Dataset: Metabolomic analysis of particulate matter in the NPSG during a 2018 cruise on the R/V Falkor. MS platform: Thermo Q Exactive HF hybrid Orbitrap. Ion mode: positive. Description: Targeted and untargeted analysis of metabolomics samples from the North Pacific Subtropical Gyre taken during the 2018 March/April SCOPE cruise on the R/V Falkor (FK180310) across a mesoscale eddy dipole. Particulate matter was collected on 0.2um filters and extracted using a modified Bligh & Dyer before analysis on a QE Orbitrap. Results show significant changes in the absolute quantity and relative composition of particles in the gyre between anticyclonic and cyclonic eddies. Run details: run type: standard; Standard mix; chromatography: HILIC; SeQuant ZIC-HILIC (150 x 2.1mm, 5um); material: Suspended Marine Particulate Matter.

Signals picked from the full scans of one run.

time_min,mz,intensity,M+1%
6.72,137.027,2.7e5,-
6.72,119.086,1.5e5,-
6.72,123.055,9.3e4,-
6.72,123.964,5.8e4,-
6.72,184.105,5.6e4,-
6.72,315.300,4.6e4,-
6.73,152.057,1.9e5,-
6.73,245.121,7.4e4,-
6.73,191.107,7.0e4,-
6.73,167.143,5.7e4,-
6.73,97.040,5.1e4,-
6.73,173.117,5.0e4,-
6.73,151.098,4.7e4,-
6.73,317.160,4.5e4,-
6.75,116.118,6.1e4,-
6.75,279.159,6.0e4,-
6.75,96.056,5.8e4,-
6.75,154.123,5.2e4,-
6.78,203.092,7.3e4,-
6.78,222.134,7.0e4,-
6.78,374.217,5.9e4,-
6.78,138.136,5.4e4,-
6.78,125.020,4.8e4,-
6.78,340.197,4.6e4,-
6.79,103.087,2.0e5,-
6.79,194.118,2.0e5,-
6.79,139.143,2.0e5,-
6.79,126.103,1.9e5,-
6.79,140.082,1.7e5,-
6.79,128.082,1.3e5,-
6.79,85.077,1.2e5,-
6.79,175.079,1.2e5,-
6.79,129.066,9.9e4,-
6.79,100.040,8.1e4,-
6.79,178.123,6.6e4,-
6.79,84.056,6.5e4,-
6.79,93.138,5.8e4,-
6.79,187.144,5.6e4,-
6.79,163.098,5.4e4,-
6.79,376.196,5.3e4,-
6.79,138.103,5.3e4,-
6.79,390.248,5.1e4,-
6.81,222.149,5.8e4,-
6.81,285.133,5.6e4,-
6.84,408.259,6.0e4,-
6.86,151.035,5.6e4,-
6.87,102.055,1.1e5,-
6.87,207.138,5.9e4,-
6.89,196.133,5.0e4,-
6.90,87.027,7.1e4,-
6.90,184.097,6.5e4,-
6.90,297.169,6.2e4,-
6.90,318.155,5.9e4,-
6.90,175.112,4.8e4,-
6.90,422.238,4.8e4,-
6.90,151.098,4.8e4,-
6.90,444.867,4.6e4,-
6.90,338.181,4.4e4,-
6.92,136.051,2.1e5,-
6.92,400.039,1.7e5,-
6.92,151.058,5.5e4,-
6.92,107.072,4.5e4,-
6.95,63.064,1.7e5,-
6.95,127.112,5.0e4,-
6.95,278.211,5.0e4,-
6.96,213.054,1.7e5,-
6.96,205.090,1.7e5,-
6.96,84.045,1.2e5,-
6.96,254.081,7.5e4,-
6.96,105.066,5.9e4,-
6.96,226.107,5.5e4,-
6.96,135.067,5.4e4,-
6.96,227.091,5.3e4,-
6.96,434.238,4.6e4,-
6.98,139.052,6.0e4,-
6.98,191.107,5.3e4,-
6.98,228.131,4.9e4,-
6.99,234.072,1.2e5,-
6.99,184.105,6.5e4,-
6.99,226.022,5.3e4,-
6.99,237.112,4.3e4,-
7.01,119.086,1.3e5,-
7.01,231.028,9.7e4,-
7.01,275.099,8.1e4,-
7.01,318.112,6.5e4,-
7.01,198.087,6.0e4,-
7.01,219.174,5.7e4,-
7.01,167.143,5.7e4,-
7.01,279.159,5.7e4,-
7.01,143.107,5.4e4,-
7.01,153.127,5.4e4,-
7.01,222.149,5.3e4,-
7.01,390.248,5.1e4,-
7.01,396.223,4.9e4,-
7.01,244.191,4.4e4,-
7.02,194.085,1.8e5,-
7.02,188.071,1.3e5,-
7.02,224.128,6.0e4,-
7.02,203.021,5.7e4,-
7.02,277.199,5.7e4,-
7.02,290.269,4.9e4,-
7.04,96.081,7.8e4,-
7.04,107.049,5.1e4,-
7.05,123.100,2.4e5,-
7.05,327.180,5.2e4,-
7.07,178.123,6.3e4,-
7.07,96.045,4.7e4,-
7.08,188.038,1.6e5,-
7.08,205.097,1.3e5,-
7.08,225.079,1.2e5,-
7.08,177.132,6.7e4,-
7.08,188.092,6.1e4,-
7.10,152.018,6.3e4,-
7.10,264.180,5.3e4,-
7.10,136.076,5.1e4,-
7.10,360.201,4.6e4,-
7.11,182.067,7.9e4,-
7.11,113.054,5.6e4,-
7.11,438.270,4.7e4,-
7.13,272.149,5.0e4,-
7.13,390.248,4.8e4,-
7.13,107.049,4.3e4,-
7.14,138.099,4.6e4,-
7.16,141.031,2.2e5,-
7.16,95.049,9.9e4,-
7.16,103.087,4.7e4,-
7.18,88.022,1.7e5,-
7.18,161.092,1.2e5,-
7.18,244.111,9.1e4,-
7.18,123.964,6.2e4,-
7.19,147.080,5.4e4,-
7.21,104.017,1.1e5,-
7.21,198.149,4.4e4,-
7.22,96.089,3.6e4,-
7.24,390.212,5.2e4,-
7.24,160.012,5.2e4,-
7.24,201.039,4.9e4,-
7.25,237.148,4.8e4,-
7.25,115.123,4.2e4,-
7.27,95.049,8.3e4,-
7.27,177.058,5.6e4,-
7.27,184.029,4.7e4,-
7.27,346.186,4.4e4,-
7.28,94.546,2.5e5,-
7.28,86.006,6.7e4,-
7.28,106.065,5.5e4,-
7.28,83.086,4.5e4,-
7.28,275.149,4.2e4,-
7.30,221.117,5.6e4,-
7.30,442.869,4.8e4,-
7.30,318.155,4.5e4,-
7.30,278.211,4.4e4,-
7.30,138.103,4.2e4,-
7.31,174.039,1.9e5,-
7.31,238.988,4.7e4,-
7.31,105.066,4.6e4,-
7.31,169.069,3.9e4,-
7.33,221.084,8.5e4,-
7.33,274.274,5.9e4,-
7.33,227.091,5.8e4,-
7.33,140.107,4.5e4,-
7.34,174.112,2.1e5,-
7.34,176.092,1.7e5,-
7.34,177.036,7.4e4,-
7.34,198.112,6.5e4,-
7.36,184.105,5.1e4,-
7.36,200.042,4.7e4,-
7.37,106.050,1.5e5,-
7.37,135.030,6.4e4,-
7.37,138.027,5.8e4,-
7.39,310.186,6.0e4,-
7.39,88.040,5.6e4,-
7.39,159.065,5.5e4,-
7.39,256.079,5.5e4,-
7.39,103.051,5.5e4,-
7.39,83.536,5.4e4,-
7.39,140.021,5.2e4,-
7.39,250.093,5.1e4,-
7.39,173.117,4.6e4,-
7.40,240.123,5.1e4,-
7.42,234.097,2.6e5,-
7.42,145.050,7.1e4,-
7.42,154.057,6.3e4,-
7.42,147.080,5.0e4,-
7.43,241.030,8.0e4,-
7.43,199.181,5.7e4,-
7.43,332.170,5.4e4,-
7.43,172.181,5.0e4,-
7.43,270.011,4.9e4,-
7.45,95.050,9.5e4,-
7.45,153.102,4.5e4,-
7.46,167.154,7.3e4,-
7.46,178.123,6.8e4,-
7.46,279.159,6.5e4,-
7.46,315.180,6.0e4,-
7.46,272.149,5.1e4,-
7.48,159.084,8.8e4,-
7.48,126.078,5.1e4,-
7.48,418.243,5.1e4,-
7.48,97.040,4.7e4,-
7.49,149.100,2.1e5,-
7.49,186.160,1.1e5,-
7.49,165.051,7.8e4,-
7.49,167.067,6.2e4,-
7.49,415.104,5.5e4,-
7.49,222.149,5.4e4,-
7.49,275.149,5.2e4,-
7.49,224.128,4.7e4,-
7.49,87.045,4.6e4,-
7.51,108.081,5.8e4,-
7.52,290.269,4.7e4,-
7.52,138.066,4.3e4,-
7.54,190.144,2.2e5,-
7.54,208.093,1.3e5,-
7.54,239.985,6.8e4,-
7.54,234.185,6.8e4,-
7.54,164.107,6.4e4,-
7.54,399.109,5.9e4,-
7.54,207.138,5.8e4,-
7.54,225.123,5.5e4,-
7.54,201.039,5.1e4,-
7.54,100.040,5.0e4,-
7.54,374.217,4.8e4,-
7.55,181.105,1.6e5,-
7.55,101.108,7.5e4,-
7.55,206.139,7.1e4,-
7.55,313.164,6.8e4,-
7.55,96.056,6.1e4,-
7.55,311.185,5.9e4,-
7.55,130.967,5.1e4,-
7.55,191.107,5.1e4,-
7.55,221.023,4.6e4,-
7.57,190.083,6.1e4,-
7.57,231.983,5.9e4,-
7.57,104.015,5.4e4,-
7.58,122.032,2.1e5,-
7.58,187.144,6.8e4,-
7.58,352.233,5.6e4,-
7.58,243.207,4.6e4,-
7.58,318.155,4.5e4,-
7.60,422.238,4.8e4,-
7.60,396.970,4.5e4,-
7.61,85.029,9.0e4,-
7.61,396.037,6.4e4,-
7.61,277.199,6.4e4,-
7.61,244.118,6.3e4,-
7.61,259.118,6.3e4,-
7.61,250.093,5.0e4,-
7.61,103.051,4.6e4,-
7.61,184.097,4.2e4,-
7.63,237.987,1.4e5,-
7.63,436.254,6.9e4,-
7.63,278.211,6.3e4,-
7.63,338.217,5.3e4,-
7.63,148.087,5.0e4,-
7.63,135.067,4.7e4,-
7.64,108.081,5.0e4,-
7.66,174.095,6.7e4,-
7.66,357.190,4.8e4,-
7.69,213.112,1.2e5,-
7.69,153.127,5.5e4,-
7.69,175.112,4.1e4,-
7.70,123.964,6.1e4,-
7.70,149.133,5.5e4,-
7.70,270.012,5.4e4,-
7.70,240.142,5.2e4,-
7.70,173.117,4.5e4,-
7.72,179.143,6.2e4,-
7.72,150.027,5.8e4,-
7.72,242.139,5.2e4,-
7.72,207.102,5.0e4,-
7.75,229.138,7.6e4,-
7.75,252.144,7.5e4,-
7.75,221.117,5.4e4,-
7.75,272.149,5.1e4,-
7.75,408.259,4.9e4,-
7.77,216.123,6.1e4,-
7.78,227.091,4.8e4,-
7.80,131.118,2.7e5,-
7.80,128.082,2.6e5,-
7.80,109.076,2.5e5,-
7.80,88.051,1.9e5,-
7.80,129.066,1.9e5,-
7.80,117.102,1.7e5,-
7.80,141.066,1.6e5,-
7.80,100.040,1.5e5,-
7.80,309.041,1.4e5,-
7.80,191.074,1.4e5,-
7.80,139.098,1.3e5,-
7.80,99.092,1.3e5,-
7.80,123.055,1.2e5,-
7.80,167.093,1.2e5,-
7.80,187.108,1.1e5,-
7.80,220.118,1.1e5,-
7.80,143.067,1.0e5,-
7.80,84.056,8.7e4,-
7.80,95.049,8.7e4,-
7.80,163.098,8.5e4,-
7.80,130.967,8.1e4,-
7.80,90.055,8.0e4,-
7.80,151.098,7.9e4,-
7.80,116.118,7.3e4,-
7.80,222.134,7.2e4,-
7.80,251.164,7.2e4,-
7.80,442.869,6.8e4,-
7.80,142.086,6.7e4,-
7.80,226.107,6.4e4,-
7.80,224.128,6.3e4,-
7.80,153.102,6.1e4,-
7.80,149.082,6.1e4,-
7.80,341.196,5.7e4,-
7.80,96.045,5.4e4,-
7.81,169.061,1.3e5,-
7.81,338.217,6.2e4,-
7.84,222.109,2.1e5,-
7.84,238.988,6.1e4,-
7.84,185.154,5.3e4,-
7.84,126.091,4.8e4,-
7.84,418.243,4.4e4,-
7.84,196.133,4.2e4,-
7.84,113.096,4.0e4,-
7.86,198.124,2.2e5,-
7.86,368.067,1.7e5,-
7.86,275.091,5.3e4,-
7.86,284.295,5.1e4,-
7.87,274.274,6.2e4,-
7.87,154.134,5.9e4,-
7.87,184.144,4.8e4,-
7.87,331.175,4.6e4,-
7.89,80.132,2.3e5,-
7.89,187.144,5.3e4,-
7.89,422.238,4.8e4,-
7.89,96.089,4.7e4,-
7.89,253.180,4.6e4,-
7.89,221.117,4.4e4,-
7.90,140.082,1.1e5,-
7.90,95.049,8.8e4,-
7.90,257.102,4.9e4,-
7.90,121.958,4.8e4,-
7.92,119.086,1.3e5,-
7.92,244.118,5.6e4,-
7.92,313.164,5.3e4,-
7.92,242.139,5.2e4,-
7.92,396.036,5.1e4,-
7.93,138.027,5.6e4,-
7.93,114.956,4.4e4,-
7.95,325.201,4.3e4,-
7.96,156.079,9.8e4,-
7.96,279.159,6.0e4,-
7.96,199.006,5.2e4,-
7.96,110.084,4.7e4,-
7.98,350.181,7.0e4,-
7.98,231.983,6.8e4,-
7.98,122.547,6.2e4,-
7.98,315.180,5.8e4,-
7.98,219.174,5.8e4,-
7.98,390.212,5.7e4,-
7.98,127.112,5.3e4,-
7.98,123.007,5.2e4,-
7.98,297.170,5.1e4,-
7.98,437.996,5.0e4,-
7.98,207.138,5.0e4,-
7.98,308.206,3.9e4,-
7.99,204.159,8.3e4,-
7.99,83.038,5.9e4,-
7.99,207.102,5.1e4,-
7.99,352.980,5.1e4,-
7.99,111.039,5.0e4,-
7.99,128.107,3.9e4,-
8.01,83.050,5.8e4,-
8.01,64.016,4.0e4,-
8.02,245.107,2.5e5,-
8.02,222.149,5.4e4,-
8.02,374.217,5.2e4,-
8.02,396.970,5.1e4,-
8.04,113.096,5.1e4,-
8.04,253.180,4.4e4,-
8.05,95.049,9.4e4,-
8.05,196.097,7.8e4,-
8.05,313.143,6.3e4,-
8.05,199.180,5.1e4,-
8.05,149.132,4.8e4,-
8.05,223.063,3.7e4,-
8.08,87.045,3.9e4,-
8.10,231.123,6.1e4,-
8.11,251.128,6.0e4,-
8.11,227.091,5.6e4,-
8.13,153.127,5.8e4,-
8.13,202.180,5.7e4,-
8.13,192.123,5.2e4,-
8.13,427.104,4.9e4,-
8.14,202.966,1.7e5,-
8.14,229.978,1.1e5,-
8.14,145.049,6.1e4,-
8.14,311.185,5.4e4,-
8.14,145.927,5.0e4,-
8.14,95.546,4.6e4,-
8.14,332.170,4.6e4,-
8.14,347.886,4.4e4,-
8.16,244.944,1.8e5,-
